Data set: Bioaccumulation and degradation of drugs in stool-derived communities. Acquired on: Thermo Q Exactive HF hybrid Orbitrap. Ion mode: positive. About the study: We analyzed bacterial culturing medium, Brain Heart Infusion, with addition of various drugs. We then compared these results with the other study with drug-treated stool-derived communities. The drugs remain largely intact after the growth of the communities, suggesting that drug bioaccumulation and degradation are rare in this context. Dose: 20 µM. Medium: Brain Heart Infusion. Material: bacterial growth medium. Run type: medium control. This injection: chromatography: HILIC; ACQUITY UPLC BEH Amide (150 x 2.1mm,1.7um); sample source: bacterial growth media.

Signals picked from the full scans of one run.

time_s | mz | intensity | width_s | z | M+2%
175 | 309.1294 | 1.1e6 | 2 | - | -
175 | 381.7109 | 9.8e5 | 2 | 2 | -
175 | 249.1452 | 8.3e5 | 3 | - | -
175 | 378.1511 | 7.5e5 | 2 | - | -
175 | 283.1526 | 6.9e5 | 2 | - | -
175 | 353.1559 | 6.8e5 | 2 | - | -
175 | 324.1843 | 6.7e5 | 2 | - | -
175 | 344.2005 | 6.6e5 | 2 | - | -
175 | 323.6649 | 6.6e5 | 2 | - | -
175 | 264.1190 | 6.3e5 | 2 | - | -
175 | 389.1667 | 5.8e5 | 2 | - | -
175 | 317.1456 | 4.5e5 | 4 | - | -
175 | 666.6632 | 4.3e5 | 2 | 3 | -
175 | 342.1776 | 4.1e5 | 4 | - | -
175 | 390.9207 | 4.0e5 | 2 | - | -
175 | 171.1129 | 3.8e5 | 2 | - | -
175 | 197.0923 | 3.7e5 | 3 | - | -
175 | 441.2098 | 3.3e5 | 2 | - | -
176 | 143.1054 | 3.6e6 | 2 | - | -
176 | 136.5897 | 3.0e6 | 2 | - | -
176 | 285.2035 | 2.7e6 | 2 | - | -
176 | 313.1749 | 9.2e5 | 2 | - | -
176 | 361.2083 | 8.3e5 | 6 | - | -
176 | 440.2385 | 5.8e5 | 3 | - | -
176 | 435.1726 | 5.8e5 | 2 | - | -
176 | 277.6561 | 5.0e5 | 2 | - | -
176 | 476.2717 | 4.7e5 | 2 | - | -
176 | 143.6075 | 4.6e5 | 2 | - | -
176 | 395.2041 | 4.0e5 | 2 | - | -
176 | 364.0654 | 3.5e6 | 2 | - | -
176 | 234.1085 | 3.4e6 | 4 | 1 | -
176 | 361.2198 | 1.1e6 | 2 | - | -
176 | 83.0608 | 8.8e5 | 2 | - | -
176 | 436.2407 | 7.4e5 | 2 | - | -
176 | 334.1801 | 6.9e5 | 2 | - | -
176 | 152.0567 | 6.7e5 | 2 | - | -
176 | 265.2389 | 5.4e5 | 5 | - | -
176 | 111.0556 | 4.5e5 | 2 | - | -
177 | 272.1719 | 4.7e6 | 4 | 1 | -
177 | 476.1991 | 3.3e6 | 2 | 1 | -
177 | 446.2607 | 3.2e6 | 2 | - | -
177 | 157.0744 | 3.2e6 | 2 | - | -
177 | 260.1719 | 1.8e6 | 2 | - | -
177 | 589.3098 | 1.4e6 | 2 | 2 | -
177 | 414.2463 | 1.4e6 | 2 | - | -
177 | 193.0819 | 1.2e6 | 2 | - | -
177 | 251.1918 | 1.0e6 | 2 | - | -
177 | 95.0607 | 1.0e6 | 2 | - | -
177 | 315.2029 | 1.0e6 | 4 | - | -
177 | 404.2503 | 9.8e5 | 4 | - | -
177 | 93.0451 | 9.6e5 | 2 | - | -
177 | 221.0769 | 9.4e5 | 2 | - | -
177 | 408.2345 | 7.5e5 | 4 | - | -
177 | 427.2302 | 5.9e5 | 2 | - | -
177 | 533.2937 | 5.1e5 | 2 | - | -
177 | 257.1973 | 2.2e6 | 2 | - | -
177 | 675.2836 | 1.9e6 | 2 | - | -
177 | 400.2306 | 1.8e6 | 2 | - | -
177 | 675.3310 | 1.7e6 | 3 | 1 | -
177 | 252.1345 | 1.2e6 | 2 | - | -
177 | 175.7698 | 1.0e6 | 2 | - | -
177 | 181.1567 | 9.9e5 | 2 | - | -
177 | 695.6734 | 9.8e5 | 3 | 3 | -
177 | 261.1194 | 9.7e5 | 2 | - | -
177 | 174.4717 | 9.6e5 | 2 | - | -
177 | 315.7131 | 8.7e5 | 2 | - | -
177 | 735.3725 | 8.7e5 | 3 | - | -
177 | 432.2447 | 7.5e5 | 9 | - | -
177 | 388.2306 | 7.0e5 | 5 | - | -
177 | 290.2075 | 6.8e5 | 4 | - | -
177 | 574.8064 | 6.5e5 | 3 | - | -
177 | 232.1656 | 4.5e5 | 2 | - | -
177 | 158.0925 | 3.2e6 | 2 | - | -
177 | 457.2774 | 2.6e6 | 2 | - | -
177 | 336.1403 | 1.7e6 | 2 | - | -
177 | 582.3016 | 1.5e6 | 2 | 2 | -
177 | 322.7082 | 1.2e6 | 3 | - | -
177 | 241.1295 | 7.9e5 | 2 | - | -
177 | 329.1932 | 5.6e5 | 4 | - | -
177 | 197.1010 | 5.0e5 | 2 | - | -
177 | 199.6236 | 3.2e5 | 3 | - | -
178 | 138.1366 | 2.9e6 | 2 | - | -
178 | 263.0875 | 2.6e6 | 2 | - | -
178 | 112.0872 | 1.1e6 | 3 | - | -
178 | 147.6137 | 1.0e6 | 2 | - | -
178 | 174.1351 | 9.5e5 | 2 | - | -
178 | 438.7365 | 8.7e5 | 3 | - | -
178 | 144.1020 | 3.9e5 | 6 | - | -
178 | 445.2519 | 3.6e5 | 4 | - | -
178 | 247.6581 | 2.9e6 | 3 | - | -
178 | 317.1933 | 2.7e6 | 2 | - | -
178 | 372.2242 | 2.7e6 | 2 | - | -
178 | 293.2187 | 2.3e6 | 2 | - | -
178 | 360.2244 | 2.0e6 | 4 | - | -
178 | 577.2468 | 1.7e6 | 2 | - | -
178 | 112.0759 | 1.7e6 | 2 | - | -
178 | 101.1077 | 1.2e6 | 2 | - | -
178 | 92.1314 | 1.1e6 | 2 | - | -
178 | 131.0835 | 9.5e5 | 2 | - | -
178 | 669.3525 | 8.6e5 | 2 | - | -
178 | 102.0917 | 8.2e5 | 3 | - | -
178 | 275.1791 | 7.9e5 | 3 | - | -
178 | 301.1871 | 7.7e5 | 2 | - | -
178 | 258.1869 | 7.1e5 | 3 | - | -
178 | 611.3044 | 6.6e5 | 3 | 2 | -
178 | 371.6633 | 6.5e5 | 2 | - | -
178 | 313.6886 | 5.6e5 | 2 | - | -
178 | 82.0656 | 5.1e5 | 2 | - | -
178 | 220.0928 | 3.8e5 | 2 | - | -
178 | 85.0765 | 3.3e5 | 2 | - | -
178 | 257.2337 | 3.7e6 | 2 | 1 | -
178 | 490.2148 | 3.6e6 | 2 | 1 | -
178 | 430.2413 | 3.5e6 | 2 | 1 | -
178 | 396.2369 | 3.3e6 | 2 | 2 | -
178 | 213.0983 | 2.8e6 | 4 | - | -
178 | 669.8537 | 1.2e6 | 2 | - | -
178 | 191.0663 | 1.2e6 | 2 | - | -
178 | 517.2738 | 8.0e5 | 5 | - | -
178 | 440.2140 | 5.0e5 | 2 | - | -
178 | 244.1837 | 4.3e5 | 3 | - | -
179 | 289.1871 | 3.5e6 | 2 | - | -
179 | 494.3089 | 2.8e6 | 2 | 1 | -
179 | 70.0657 | 1.7e6 | 4 | - | -
179 | 533.2754 | 1.3e6 | 2 | - | -
179 | 493.1783 | 7.6e5 | 2 | - | -
179 | 311.8631 | 7.5e5 | 1 | - | -
179 | 425.2615 | 6.8e5 | 2 | - | -
179 | 213.1346 | 6.1e5 | 5 | - | -
179 | 390.2351 | 5.7e5 | 3 | - | -
179 | 461.2723 | 5.6e5 | 3 | - | -
179 | 475.2877 | 5.5e5 | 4 | - | -
179 | 431.2614 | 5.3e5 | 4 | - | -
179 | 207.6268 | 5.2e5 | 2 | - | -
179 | 445.2771 | 4.5e5 | 6 | - | -
179 | 659.3775 | 4.3e5 | 2 | - | -
179 | 79.0217 | 3.9e6 | 7 | - | -
179 | 391.1462 | 2.5e6 | 2 | - | -
179 | 391.2011 | 2.3e6 | 2 | - | -
179 | 257.1245 | 2.1e6 | 4 | - | -
179 | 257.1791 | 1.5e6 | 2 | - | -
179 | 231.6229 | 1.4e6 | 2 | - | -
179 | 285.1194 | 1.4e6 | 3 | - | -
179 | 260.0532 | 1.3e6 | 2 | - | -
179 | 558.3252 | 1.3e6 | 2 | - | -
179 | 662.8233 | 1.2e6 | 3 | - | -
179 | 347.2040 | 1.1e6 | 3 | - | -
179 | 402.2341 | 1.0e6 | 2 | - | -
179 | 657.3278 | 1.0e6 | 3 | 2 | -
179 | 447.2567 | 8.6e5 | 4 | - | -
179 | 219.1472 | 6.4e5 | 2 | - | -
179 | 411.2171 | 5.9e5 | 2 | - | -
179 | 439.5901 | 5.7e5 | 2 | - | -
179 | 239.6479 | 5.2e5 | 2 | - | -
179 | 487.2893 | 4.7e5 | 1 | - | -
179 | 389.2148 | 4.5e5 | 2 | - | -
179 | 99.0920 | 3.7e5 | 4 | - | -
180 | 321.1406 | 3.3e6 | 3 | - | -
180 | 319.1977 | 2.4e6 | 3 | - | -
180 | 416.2255 | 1.2e6 | 2 | - | -
180 | 534.2524 | 8.9e5 | 2 | - | -
180 | 695.3424 | 8.8e5 | 2 | 2 | -
180 | 267.1566 | 6.9e5 | 2 | - | -
180 | 249.0718 | 6.2e5 | 2 | - | -
180 | 64.0327 | 5.9e5 | 2 | - | -
180 | 418.2296 | 5.0e5 | 3 | - | -
180 | 474.2563 | 4.3e5 | 3 | - | -
180 | 437.2467 | 4.3e5 | 2 | - | -
180 | 443.2618 | 4.1e5 | 2 | - | -
180 | 344.7217 | 4.1e5 | 3 | - | -
180 | 258.1744 | 3.9e5 | 3 | - | -
180 | 64.0884 | 3.7e5 | 2 | - | -
180 | 633.3456 | 3.6e5 | 3 | - | -
180 | 347.1928 | 3.7e6 | 3 | 1 | -
180 | 375.1989 | 1.8e6 | 3 | - | -
180 | 318.1297 | 1.8e6 | 3 | - | -
180 | 222.6558 | 1.8e6 | 4 | - | -
180 | 219.1341 | 1.5e6 | 3 | - | -
180 | 473.2725 | 1.5e6 | 3 | - | -
180 | 489.2671 | 1.4e6 | 3 | 1 | -
180 | 416.2982 | 1.4e6 | 4 | - | -
180 | 221.0769 | 1.1e6 | 2 | - | -
180 | 522.7643 | 1.1e6 | 2 | 2 | -
180 | 578.7965 | 9.5e5 | 3 | 2 | -
180 | 314.1462 | 9.2e5 | 3 | - | -
180 | 226.0823 | 7.9e5 | 2 | - | -
180 | 549.2483 | 6.1e5 | 2 | - | -
180 | 331.1980 | 5.7e5 | 2 | - | -
180 | 406.1573 | 5.5e5 | 3 | - | -
180 | 301.2055 | 4.5e5 | 2 | - | -
180 | 353.1755 | 4.4e5 | 2 | - | -
180 | 127.0868 | 4.0e5 | 4 | - | -
180 | 340.1979 | 3.8e5 | 5 | - | -
180 | 62.0396 | 3.6e5 | 2 | - | -
180 | 208.6528 | 3.5e6 | 3 | 2 | -
180 | 266.1789 | 2.9e6 | 2 | 2 | -
180 | 319.1614 | 2.1e6 | 3 | 1 | -
180 | 333.1883 | 1.8e6 | 3 | - | -
180 | 251.1666 | 1.8e6 | 3 | 2 | -
180 | 388.2920 | 1.6e6 | 4 | 1 | -
180 | 294.1482 | 1.6e6 | 2 | - | -
180 | 194.6497 | 1.5e6 | 4 | - | -
180 | 663.3243 | 1.0e6 | 3 | - | -
180 | 523.7533 | 1.0e6 | 3 | 2 | -
180 | 662.3176 | 9.4e5 | 2 | - | -
180 | 244.1715 | 7.5e5 | 3 | - | -
180 | 322.1546 | 6.9e5 | 2 | - | -
180 | 376.1464 | 6.2e5 | 3 | - | -
180 | 225.6449 | 6.2e5 | 3 | - | -
180 | 429.2458 | 6.2e5 | 3 | - | -
180 | 233.1245 | 6.0e5 | 4 | - | -
180 | 287.2442 | 5.9e5 | 3 | - | -
180 | 445.3136 | 5.6e5 | 4 | - | -
180 | 418.2047 | 5.3e5 | 4 | - | -
180 | 291.1742 | 4.4e5 | 3 | - | -
180 | 80.0499 | 3.9e5 | 7 | - | -
180 | 548.2938 | 3.9e5 | 2 | - | -
180 | 211.6418 | 3.7e5 | 3 | - | -
181 | 270.1198 | 3.6e6 | 3 | 1 | -
181 | 338.5130 | 2.0e6 | 3 | 3 | -
181 | 649.8196 | 1.8e6 | 3 | 2 | -
181 | 361.1832 | 1.7e6 | 3 | - | -
181 | 467.7410 | 1.6e6 | 2 | 2 | -
181 | 346.2086 | 1.3e6 | 4 | - | -
181 | 163.1078 | 1.0e6 | 3 | - | -
181 | 405.2106 | 8.0e5 | 2 | 1 | -
181 | 374.2150 | 6.9e5 | 5 | - | -
181 | 230.1683 | 6.4e5 | 3 | - | -
181 | 349.2074 | 6.4e5 | 2 | 1 | -
181 | 448.2397 | 5.0e5 | 3 | - | -
181 | 349.2177 | 4.9e5 | 2 | - | -
181 | 323.2001 | 4.8e5 | 3 | - | -
181 | 459.3293 | 4.3e5 | 3 | - | -
181 | 476.2340 | 4.2e5 | 2 | - | -
181 | 256.6448 | 4.1e5 | 3 | - | -
181 | 206.1270 | 3.8e5 | 3 | - | -
181 | 489.2250 | 3.7e5 | 3 | - | -
181 | 311.6871 | 3.6e5 | 3 | - | -
181 | 342.1410 | 3.4e5 | 2 | - | -
181 | 327.6823 | 4.7e6 | 3 | 2 | -
181 | 377.1305 | 3.9e6 | 3 | 1 | -
181 | 277.1507 | 1.3e6 | 3 | - | -
181 | 377.2031 | 1.1e6 | 3 | - | -
181 | 213.2075 | 1.1e6 | 4 | - | -
181 | 215.6480 | 9.4e5 | 3 | - | -
181 | 654.3575 | 8.4e5 | 3 | - | -
181 | 414.2168 | 8.4e5 | 4 | 2 | -
181 | 360.1989 | 7.9e5 | 4 | 1 | -
181 | 473.3452 | 7.4e5 | 3 | - | -
181 | 279.6774 | 6.8e5 | 3 | - | -
181 | 409.7346 | 6.7e5 | 3 | 2 | -
181 | 237.1758 | 6.7e5 | 3 | - | -
181 | 244.1239 | 5.6e5 | 2 | - | -
181 | 315.6881 | 5.5e5 | 2 | - | -
181 | 525.3147 | 5.4e5 | 3 | - | -
181 | 287.6726 | 5.4e5 | 2 | - | -
181 | 294.6896 | 5.0e5 | 3 | - | -
181 | 363.1990 | 5.0e5 | 3 | - | -
181 | 287.6810 | 4.0e5 | 3 | - | -
181 | 322.1877 | 3.6e5 | 2 | - | -
182 | 387.7127 | 2.7e6 | 3 | 2 | -
182 | 199.1316 | 2.2e6 | 2 | 2 | -
182 | 201.6449 | 1.6e6 | 3 | - | -
182 | 205.1185 | 1.6e6 | 3 | - | -
182 | 271.1039 | 1.4e6 | 3 | - | -
182 | 551.2314 | 1.3e6 | 3 | - | -
182 | 404.2272 | 1.3e6 | 3 | 2 | -
182 | 526.7730 | 1.2e6 | 2 | 2 | -
182 | 273.1736 | 7.9e5 | 3 | - | -
182 | 402.2827 | 7.5e5 | 3 | 1 | -
182 | 618.3100 | 6.3e5 | 3 | - | -
182 | 489.1154 | 6.3e5 | 2 | - | -
182 | 238.1551 | 5.8e5 | 2 | - | -
182 | 272.6822 | 5.7e5 | 4 | 1 | -
182 | 258.6790 | 5.6e5 | 3 | - | -
182 | 803.3770 | 5.1e5 | 2 | - | -
182 | 298.6853 | 5.0e5 | 2 | - | -
182 | 408.2092 | 4.4e5 | 4 | - | -
182 | 459.2560 | 4.3e5 | 3 | - | -
182 | 369.7350 | 3.9e5 | 2 | - | -
182 | 405.1972 | 3.8e5 | 2 | - | -
182 | 321.2084 | 3.3e5 | 4 | - | -
182 | 411.2469 | 3.2e5 | 3 | - | -
182 | 289.1620 | 3.7e6 | 2 | 1 | 24
182 | 290.1460 | 3.5e6 | 2 | - | -
182 | 335.1927 | 1.5e6 | 2 | 1 | 10
182 | 325.1476 | 1.5e6 | 2 | 2 | -
182 | 295.1502 | 1.3e6 | 3 | 1 | -
182 | 376.2193 | 1.2e6 | 4 | - | -
182 | 332.1931 | 1.1e6 | 4 | - | -
182 | 252.1628 | 8.7e5 | 3 | 2 | -
182 | 391.1941 | 7.8e5 | 2 | - | -
182 | 383.2404 | 6.0e5 | 4 | - | -
182 | 287.1773 | 5.7e5 | 3 | - | -
182 | 319.1727 | 5.5e5 | 2 | - | -
182 | 294.6767 | 4.5e5 | 3 | - | -
182 | 307.2054 | 4.4e5 | 2 | - | -
182 | 433.2405 | 4.1e5 | 3 | - | -
182 | 434.2233 | 4.0e5 | 2 | - | -
182 | 301.6849 | 3.4e5 | 5 | - | -
182 | 292.1632 | 3.3e5 | 2 | - | -
182 | 186.0163 | 3.2e5 | 2 | - | -
183 | 404.2142 | 4.1e6 | 2 | 1 | -
183 | 517.3350 | 3.0e6 | 2 | 1 | -
183 | 518.2655 | 2.1e6 | 2 | 2 | -
183 | 362.2036 | 2.0e6 | 2 | 1 | -
183 | 363.1876 | 1.5e6 | 2 | 1 | -
183 | 374.2764 | 1.4e6 | 2 | 1 | -
183 | 266.1661 | 1.3e6 | 4 | 2 | -
183 | 380.2031 | 1.2e6 | 3 | 1 | -
183 | 187.6419 | 1.0e6 | 3 | 2 | -
183 | 237.1636 | 8.6e5 | 4 | 2 | -
183 | 432.2203 | 7.7e5 | 2 | - | -
183 | 252.1693 | 7.4e5 | 4 | 2 | -
183 | 366.2130 | 5.7e5 | 3 | - | -
183 | 265.6745 | 4.5e5 | 4 | - | -
183 | 419.2133 | 4.4e5 | 2 | 2 | -
183 | 309.6949 | 4.3e5 | 2 | - | -
183 | 390.2105 | 4.2e5 | 4 | - | -
183 | 98.5944 | 3.5e5 | 3 | - | -
183 | 427.7100 | 3.4e5 | 3 | - | -
183 | 146.1653 | 1.9e6 | 3 | - | -
183 | 173.1342 | 1.1e6 | 2 | - | -
183 | 391.1821 | 7.2e5 | 2 | - | -
183 | 623.2158 | 6.4e5 | 2 | - | -
183 | 410.2136 | 5.1e5 | 3 | - | -
183 | 476.7108 | 5.1e5 | 2 | 2 | -
183 | 401.2631 | 5.0e5 | 3 | 2 | -
183 | 314.2008 | 3.3e5 | 3 | - | -
183 | 349.1721 | 2.2e6 | 2 | 1 | -
183 | 390.1984 | 1.4e6 | 2 | - | -
183 | 238.1657 | 6.7e5 | 3 | 2 | -
183 | 518.2468 | 6.1e5 | 1 | 1 | -
183 | 377.1667 | 6.0e5 | 2 | - | -
183 | 401.8955 | 5.8e5 | 2 | 3 | -
183 | 551.1949 | 5.8e5 | 2 | - | -
183 | 515.2638 | 4.7e5 | 3 | - | -
183 | 486.3082 | 3.9e5 | 2 | - | -
183 | 291.1556 | 3.8e5 | 5 | - | -
183 | 321.1769 | 3.6e5 | 2 | - | -
183 | 293.1358 | 3.4e5 | 3 | - | -
183 | 266.6764 | 3.4e5 | 3 | - | -
184 | 491.7883 | 2.0e6 | 2 | 2 | -
184 | 259.6274 | 1.4e6 | 3 | 2 | -
184 | 328.1944 | 8.6e5 | 2 | 3 | -
184 | 300.1977 | 7.0e5 | 2 | - | -
184 | 388.7129 | 3.3e5 | 4 | - | -
184 | 631.3680 | 3.3e5 | 3 | - | -
184 | 236.1556 | 3.3e5 | 2 | - | -
184 | 420.7144 | 9.2e5 | 3 | 2 | -
184 | 587.3100 | 6.1e5 | 3 | 2 | -
184 | 156.5927 | 5.9e5 | 3 | - | -
184 | 200.6371 | 5.6e5 | 3 | - | -
184 | 484.7806 | 4.5e5 | 2 | - | -
184 | 373.1777 | 4.1e5 | 2 | - | -
184 | 343.8448 | 3.7e5 | 3 | - | -
184 | 475.7385 | 3.4e5 | 3 | - | -
184 | 243.1510 | 3.3e5 | 3 | - | -
185 | 151.0354 | 1.1e6 | 3 | 1 | 15
185 | 380.2172 | 8.4e5 | 3 | 2 | -
185 | 142.5897 | 7.3e5 | 3 | - | -
185 | 187.6293 | 8.3e5 | 3 | - | -
185 | 173.6263 | 5.3e5 | 2 | 2 | -
185 | 201.6324 | 4.5e5 | 3 | - | -
186 | 261.0373 | 4.6e5 | 2 | - | -
186 | 202.6347 | 4.0e5 | 3 | - | -
186 | 166.1138 | 1.5e6 | 3 | 2 | -
186 | 352.1178 | 1.0e6 | 2 | 1 | -
186 | 152.1107 | 8.8e5 | 3 | 2 | -
186 | 346.2452 | 5.7e5 | 3 | 1 | -
186 | 477.7727 | 4.1e5 | 3 | - | -
186 | 216.6321 | 3.8e5 | 3 | - | -
186 | 275.2081 | 3.7e6 | 3 | 1 | -
186 | 303.2142 | 2.4e6 | 3 | 1 | -
186 | 412.2308 | 5.3e5 | 3 | - | -
186 | 312.1781 | 4.9e5 | 6 | - | -
186 | 216.1400 | 4.2e5 | 3 | - | -
186 | 376.2558 | 3.9e5 | 3 | - | -
187 | 266.6583 | 1.5e6 | 3 | 2 | -
187 | 532.3095 | 6.7e5 | 2 | 1 | -
187 | 362.2403 | 4.0e5 | 2 | - | -
187 | 332.2296 | 3.9e5 | 3 | - | -
187 | 230.1433 | 3.7e5 | 3 | - | -
187 | 357.6936 | 9.8e5 | 3 | 2 | -
188 | 322.1749 | 6.4e5 | 4 | 2 | -
188 | 380.2351 | 3.5e5 | 3 | - | -
189 | 426.2228 | 9.2e5 | 3 | 2 | -
189 | 390.7045 | 2.0e6 | 3 | 2 | -
190 | 72.0813 | 2.2e6 | 6 | - | -
190 | 260.8054 | 4.0e5 | 4 | 3 | -
190 | 308.2181 | 3.9e5 | 10 | 1 | -
191 | 203.2231 | 4.5e5 | 11 | - | -
192 | 116.0709 | 2.7e6 | 3 | - | -
192 | 97.0400 | 4.0e5 | 20 | - | -
194 | 86.0605 | 1.3e6 | 5 | - | -
194 | 129.1388 | 4.3e5 | 16 | - | -
194 | 72.0813 | 2.4e6 | 7 | - | -
196 | 167.0129 | 7.7e5 | 16 | 1 | -
197 | 125.9864 | 1.2e6 | 15 | - | -
198 | 426.2230 | 9.1e5 | 8 | 2 | -
198 | 60.0450 | 1.1e6 | 5 | - | -
